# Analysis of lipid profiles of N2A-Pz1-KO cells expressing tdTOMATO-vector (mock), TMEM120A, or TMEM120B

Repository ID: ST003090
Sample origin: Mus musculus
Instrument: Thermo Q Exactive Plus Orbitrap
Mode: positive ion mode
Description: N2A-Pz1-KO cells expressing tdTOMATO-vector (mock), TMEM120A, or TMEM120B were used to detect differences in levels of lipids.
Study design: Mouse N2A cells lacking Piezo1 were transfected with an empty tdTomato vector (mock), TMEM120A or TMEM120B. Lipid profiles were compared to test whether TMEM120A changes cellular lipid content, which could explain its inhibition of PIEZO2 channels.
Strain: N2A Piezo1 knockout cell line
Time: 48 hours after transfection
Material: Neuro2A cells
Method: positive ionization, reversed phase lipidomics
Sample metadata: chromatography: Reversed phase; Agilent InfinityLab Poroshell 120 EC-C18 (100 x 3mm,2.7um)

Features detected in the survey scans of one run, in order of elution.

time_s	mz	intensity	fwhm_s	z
895	569.550	5.3e5	12	-
895	581.634	3.7e5	8	-
895	771.654	2.5e5	9	-
895	596.597	2.5e5	8	-
895	1099.749	2.4e5	5	-
895	736.681	2.3e5	8	-
895	810.681	1.9e5	5	-
896	648.592	1.8e6	12	1
896	671.558	8.6e5	13	1
896	679.430	7.0e5	11	1
896	854.663	5.3e5	14	1
896	833.708	4.7e5	11	-
896	1146.146	4.4e5	6	1
896	589.555	4.3e5	15	-
896	1188.156	3.7e5	6	-
896	1449.976	3.6e5	15	-
896	662.644	3.3e5	10	-
896	1043.687	3.2e5	9	-
896	1395.002	2.9e5	26	-
896	558.559	2.5e5	6	-
897	1427.994	7.6e5	23	-
897	640.552	6.5e5	11	1
897	814.668	4.9e5	11	1
897	649.576	4.1e5	11	-
897	906.751	4.1e5	14	-
897	800.688	3.5e5	18	-
897	1120.129	3.2e5	4	-
897	716.618	1.8e5	6	-
898	534.561	1.2e6	11	1
898	1130.198	1.0e6	8	1
898	610.660	1.0e6	11	1
898	654.603	9.2e5	15	1
898	843.731	5.7e5	16	-
898	638.701	4.0e5	6	-
898	309.227	2.6e5	41	-
898	1130.313	2.3e5	6	-
898	565.584	2.0e5	5	-
898	1421.016	1.2e6	24	1
898	538.584	4.2e5	11	-
898	694.726	3.1e5	11	-
898	860.676	2.6e5	5	-
898	1214.172	2.5e5	5	-
898	769.557	2.1e5	8	-
899	737.749	1.1e6	12	-
899	587.584	8.8e5	11	1
899	1471.036	8.3e5	19	-
899	575.503	7.8e5	25	-
899	1215.239	5.4e5	7	1
899	1403.990	5.2e5	24	-
899	770.650	5.1e5	14	-
899	601.518	4.2e5	37	-
899	595.566	2.8e5	11	-
899	637.660	2.6e5	7	-
899	932.767	2.5e5	7	-
899	1396.008	2.5e5	7	-
899	753.771	2.5e5	5	-
900	702.660	1.3e6	12	1
900	895.696	1.0e6	25	-
900	672.626	7.5e5	12	1
900	679.707	5.8e5	12	1
900	818.698	4.1e5	9	1
900	680.618	3.7e5	15	1
900	844.733	3.5e5	14	-
900	1434.027	2.7e5	25	-
900	316.321	2.0e5	9	-
901	692.618	1.4e6	13	1
901	693.722	5.5e5	13	-
901	635.558	5.3e5	11	-
901	623.656	4.0e5	12	-
901	700.681	3.5e5	13	-
901	857.683	2.0e5	10	-
902	751.765	1.2e6	12	1
902	1472.040	7.6e5	18	-
902	1404.994	3.9e5	22	-
902	844.714	3.7e5	13	-
902	576.507	3.2e5	21	-
902	880.678	3.1e5	14	-
902	634.651	3.0e5	11	-
902	796.665	2.8e5	9	-
902	1071.583	2.7e5	12	-
902	607.566	1.7e6	21	1
902	676.659	7.6e5	12	-
902	786.682	7.4e5	16	1
902	738.752	5.4e5	12	-
902	613.576	4.9e5	10	-
902	729.679	3.7e5	8	-
902	1455.011	3.0e5	26	-
902	707.616	2.9e5	9	-
902	625.577	2.6e5	10	-
903	586.592	1.5e6	12	1
903	1473.051	1.2e6	18	1
903	674.608	1.1e6	12	1
903	1430.009	1.0e6	19	1
903	612.592	6.6e5	15	1
903	647.558	4.8e5	12	1
903	288.289	3.4e5	143	-
903	726.696	3.4e5	11	-
903	1148.161	3.3e5	8	1
903	1202.334	1.9e5	3	-
904	633.564	4.0e5	7	-
904	772.666	3.4e5	16	-
904	712.681	3.3e5	10	-
904	609.485	3.3e5	10	-
904	714.697	3.2e5	10	-
904	695.702	3.1e5	7	-
904	688.623	3.1e5	12	-
904	1044.856	2.5e5	12	-
904	651.592	2.1e5	8	-
904	636.559	2.0e5	8	-
905	540.477	9.7e5	11	1
905	728.676	5.5e5	12	-
905	1454.006	4.7e5	24	-
905	817.687	2.7e5	14	-
905	804.721	2.5e5	7	-
905	1203.334	2.5e5	7	1
905	664.602	2.3e5	7	-
906	648.607	1.6e6	12	1
906	656.582	1.0e6	12	1
906	673.574	5.5e5	12	-
906	1451.991	4.6e5	21	-
906	551.551	3.3e5	11	-
906	677.663	3.1e5	9	-
906	1499.066	2.6e5	15	-
906	661.573	2.5e5	8	-
906	638.608	2.3e5	9	-
906	697.689	2.3e5	9	-
906	719.738	2.1e5	6	-
906	332.149	2.1e5	100	-
906	791.672	2.0e5	6	-
906	684.686	1.9e5	8	-
906	872.665	1.9e5	3	-
906	763.605	1.8e5	6	-
907	1423.035	8.3e5	20	-
907	664.660	5.4e5	11	-
907	1456.024	4.5e5	24	1
907	367.320	4.5e5	12	-
907	730.655	2.5e5	10	-
907	650.005	2.4e5	421	-
907	584.525	2.3e5	8	-
907	967.819	2.2e5	13	-
907	568.530	2.2e5	7	-
907	630.630	2.0e5	7	-
907	924.741	7.6e5	17	-
907	1432.019	5.4e5	20	1
907	670.670	5.3e5	10	1
907	860.710	4.8e5	12	1
907	432.332	4.8e5	465	-
907	1406.008	4.6e5	17	1
907	718.634	1.9e5	6	-
908	1449.046	1.2e6	23	1
908	887.729	6.5e5	14	-
908	1425.043	3.7e5	18	-
908	1277.354	3.5e5	10	1
908	603.602	2.4e5	9	-
908	1276.353	2.3e5	9	-
908	651.626	2.3e5	7	-
908	574.592	2.1e5	13	-
908	698.629	1.7e5	5	-
909	620.576	6.1e5	10	1
909	533.884	4.8e5	458	-
909	618.545	3.9e5	17	1
909	1452.996	3.4e5	26	-
909	912.741	2.7e5	14	1
909	665.663	2.2e5	10	-
910	1475.065	8.9e5	19	1
910	925.745	5.0e5	17	-
910	696.686	4.1e5	12	-
910	744.671	2.7e5	15	-
910	826.712	2.6e5	9	-
910	642.639	2.1e5	10	-
910	617.586	2.0e5	8	-
910	880.712	2.0e5	7	-
911	798.681	1.1e6	11	1
911	886.725	1.0e6	15	-
911	1424.039	6.9e5	18	-
911	564.608	6.6e5	10	-
911	650.623	3.9e5	9	-
911	1350.372	3.7e5	8	1
911	1100.618	3.5e5	12	-
911	676.624	2.8e5	13	-
911	1478.007	2.7e5	26	-
911	1116.641	2.6e5	10	-
911	682.597	2.5e5	8	-
911	740.712	2.3e5	18	-
911	710.701	2.2e5	9	-
911	665.728	2.1e5	6	-
911	1500.071	1.9e5	11	-
911	316.321	1.9e5	353	-
911	594.545	1.9e5	9	-
911	888.731	1.8e5	7	-
912	682.634	5.9e5	16	1
912	644.620	3.2e5	10	-
912	597.582	3.1e5	13	-
912	882.775	2.5e5	14	-
912	544.509	2.4e5	8	-
912	1480.021	2.2e5	17	-
912	304.248	2.2e5	89	-
912	699.592	2.0e5	13	-
912	579.571	1.9e5	7	-
912	1200.736	1.9e5	7	-
